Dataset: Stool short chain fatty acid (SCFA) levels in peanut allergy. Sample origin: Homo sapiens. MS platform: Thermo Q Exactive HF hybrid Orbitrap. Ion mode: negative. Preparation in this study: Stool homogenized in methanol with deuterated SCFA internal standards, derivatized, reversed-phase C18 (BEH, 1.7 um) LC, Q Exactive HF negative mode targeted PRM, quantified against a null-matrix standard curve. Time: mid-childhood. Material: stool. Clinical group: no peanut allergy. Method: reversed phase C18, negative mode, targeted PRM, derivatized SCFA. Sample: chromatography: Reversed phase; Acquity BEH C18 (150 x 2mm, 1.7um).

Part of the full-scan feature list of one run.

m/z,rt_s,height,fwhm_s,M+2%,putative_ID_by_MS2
244.154,565,7.3e6,5,-,
281.137,565,3.1e6,3,30,
243.148,565,1.0e6,5,-,
280.131,565,4.2e5,3,-,
308.156,565,3.2e5,2,-,
313.148,565,3.2e5,5,-,
203.939,565,2.3e5,3,-,
231.181,565,1.6e5,5,-,
242.142,565,1.4e5,5,-,
282.128,565,1.3e5,3,-,
265.148,565,8.6e4,28,-,
390.083,565,8.0e4,4,-,
359.141,565,6.2e4,4,-,
277.187,565,5.7e4,3,-,
343.128,566,8.1e4,7,-,
259.084,566,6.9e4,6,-,
216.078,566,6.1e4,11,-,
263.079,566,5.5e4,16,-,
177.066,566,5.3e4,15,-,
163.025,566,5.2e4,2,-,
228.052,567,6.2e4,19,-,
304.117,567,6.1e4,15,-,
174.030,567,5.7e4,6,-,
283.135,567,1.5e5,1,-,
236.104,568,1.2e6,5,-,C11H14N3O3-
203.939,569,1.2e5,3,-,
251.069,571,5.7e4,9,-,
182.093,571,5.3e4,4,-,
170.056,571,2.3e5,13,-,
174.030,571,6.4e4,6,-,
329.137,571,5.4e4,6,-,
331.080,572,1.8e5,5,-,
333.132,574,5.7e4,8,-,
276.100,574,6.9e4,18,-,
300.099,575,7.8e4,5,-,
237.063,576,5.6e4,30,-,
427.101,576,6.8e4,5,-,
381.143,576,5.9e4,4,-,
336.133,576,5.9e4,24,-,
174.030,576,5.3e4,3,-,
239.187,577,1.4e5,2,-,
333.132,577,5.8e4,4,-,
292.132,578,5.3e4,15,-,
187.073,578,1.6e5,9,-,
365.148,578,7.3e4,11,-,
354.132,578,6.3e4,4,-,
343.127,578,6.2e4,6,-,
362.149,578,5.7e4,17,-,
163.025,578,5.6e4,5,-,
252.074,578,5.5e4,11,-,
304.116,578,7.8e4,3,-,
161.065,578,6.0e4,8,-,
348.133,578,5.9e4,14,-,
198.067,578,5.9e4,14,-,
246.063,578,5.8e4,23,-,
202.081,578,5.6e4,10,-,
378.144,578,5.5e4,9,-,
323.155,579,1.3e5,5,-,
174.030,579,8.2e4,7,-,
150.030,579,6.6e4,28,-,
255.118,579,5.6e4,3,-,
262.085,579,5.2e4,17,-,
189.061,579,5.7e4,12,-,
239.123,580,5.5e7,5,1,
275.100,580,1.6e6,5,34,
240.120,580,5.6e5,5,-,
223.128,580,5.4e5,5,-,
479.253,580,3.3e5,3,-,
307.110,580,2.4e5,3,-,
285.128,580,1.6e5,4,-,
302.119,580,1.4e5,3,-,
225.143,580,1.3e5,5,-,
203.939,580,1.1e5,2,-,
277.009,580,7.6e4,3,-,
337.091,580,6.7e4,2,-,
271.149,580,5.4e4,2,-,
353.104,580,5.4e4,2,-,
238.116,581,1.9e5,6,-,
211.039,581,7.1e4,31,-,
341.048,581,6.1e4,3,-,
337.100,581,5.9e4,3,-,
233.985,581,5.2e4,11,-,
236.104,581,1.7e6,5,-,C11H14N3O3-
344.148,583,5.2e4,21,-,
233.115,584,5.2e4,23,-,
254.069,585,5.5e4,15,-,
174.030,585,6.3e4,7,-,
153.049,586,5.6e4,27,-,
268.106,586,5.5e4,20,-,
198.067,586,5.4e4,4,-,
305.137,586,6.5e4,6,-,
239.094,586,6.2e4,2,-,
269.090,586,5.4e4,6,-,
300.110,586,5.4e4,10,-,
326.101,586,5.2e4,11,-,
268.121,586,5.2e4,8,-,
345.132,586,5.2e4,10,-,
264.074,587,5.2e4,4,-,
297.153,587,1.1e5,45,-,
161.056,588,5.2e4,4,-,
332.111,588,6.3e4,4,-,
281.127,588,5.7e4,18,-,
229.092,591,5.7e4,15,-,
170.056,591,2.7e5,22,-,
187.073,591,1.4e5,14,-,
174.030,591,8.6e4,3,-,
198.052,591,7.3e4,63,-,
293.101,591,6.5e4,25,-,
265.106,591,6.5e4,35,-,
329.137,591,6.3e4,37,-,
254.069,591,6.3e4,3,-,
229.050,591,6.2e4,63,-,
302.137,591,5.9e4,14,-,
356.148,591,5.5e4,6,-,
343.127,591,5.5e4,14,-,
233.985,591,5.2e4,9,-,
304.105,591,8.1e4,53,-,
304.116,591,6.3e4,11,-,
261.074,592,5.7e4,15,-,
255.110,592,5.2e4,8,-,
352.128,594,6.5e4,8,-,
252.074,594,6.5e4,17,-,
202.039,594,6.1e4,32,-,
254.090,594,6.0e4,30,-,
199.083,594,5.5e4,3,-,
227.057,594,5.4e4,21,-,
229.109,594,5.2e4,11,-,
233.154,595,5.2e4,3,-,
321.132,597,5.8e4,12,-,
187.073,597,2.0e5,2,-,
241.073,597,7.9e4,56,-,
254.069,597,7.9e4,21,-,
381.143,597,7.5e4,15,-,
300.110,597,7.4e4,9,-,
349.153,597,7.2e4,8,-,
251.069,597,7.0e4,71,-,
357.143,597,6.8e4,26,-,
337.153,597,6.7e4,50,-,
185.057,597,6.6e4,24,-,
318.121,597,6.5e4,21,-,
269.090,597,6.4e4,12,-,
334.117,597,6.4e4,2,-,
281.080,597,6.4e4,16,-,
202.081,597,6.4e4,20,-,
281.090,597,5.9e4,3,-,
263.115,597,5.8e4,10,-,
362.149,597,5.8e4,13,-,
231.063,597,5.8e4,6,-,
301.142,597,5.6e4,13,-,
177.066,597,5.3e4,15,-,
201.053,597,5.3e4,3,-,
263.079,597,5.2e4,10,-,
170.035,598,5.6e4,35,-,
171.980,598,5.6e4,3,-,
187.073,599,1.4e5,5,-,
311.101,599,5.4e4,8,-,
174.030,599,7.5e4,7,-,
180.052,599,6.6e4,34,-,
161.065,599,6.2e4,4,-,
175.051,600,5.5e4,3,-,
200.082,600,6.0e4,44,-,
367.128,601,5.4e4,6,-,
270.089,601,1.1e6,5,-,
346.127,602,5.9e4,19,-,
392.159,602,5.2e4,4,-,
156.041,603,1.1e5,54,-,
349.117,605,5.6e4,12,-,
174.030,606,7.1e4,5,-,
260.090,607,6.6e4,40,-,
254.090,607,6.5e4,11,-,
268.120,607,5.7e4,11,-,
198.067,608,8.0e4,25,-,
259.084,608,6.3e4,24,-,
153.049,608,5.5e4,13,-,
341.112,608,5.5e4,9,-,
187.073,608,1.8e5,13,-,
189.041,608,1.8e5,34,-,
362.149,608,6.8e4,11,-,
358.127,608,6.3e4,14,-,
245.068,608,6.1e4,20,-,
349.153,608,6.0e4,6,-,
317.127,608,5.5e4,7,-,
340.153,608,5.4e4,6,-,
255.089,608,5.2e4,3,-,
279.121,608,5.2e4,11,-,
185.068,608,5.2e4,3,-,
251.090,608,5.4e4,2,-,
227.057,609,5.7e4,6,-,
205.092,609,5.4e4,12,-,
199.083,610,5.3e4,5,-,
367.127,610,5.2e4,13,-,
252.074,611,5.3e4,2,-,
281.090,611,5.2e4,13,-,
180.088,612,6.4e4,19,-,
174.049,612,6.3e4,46,-,
229.120,612,6.1e4,9,-,
212.983,612,5.7e4,2,-,
281.079,612,5.5e4,7,-,
231.063,612,5.5e4,12,-,
291.100,612,5.3e4,4,-,
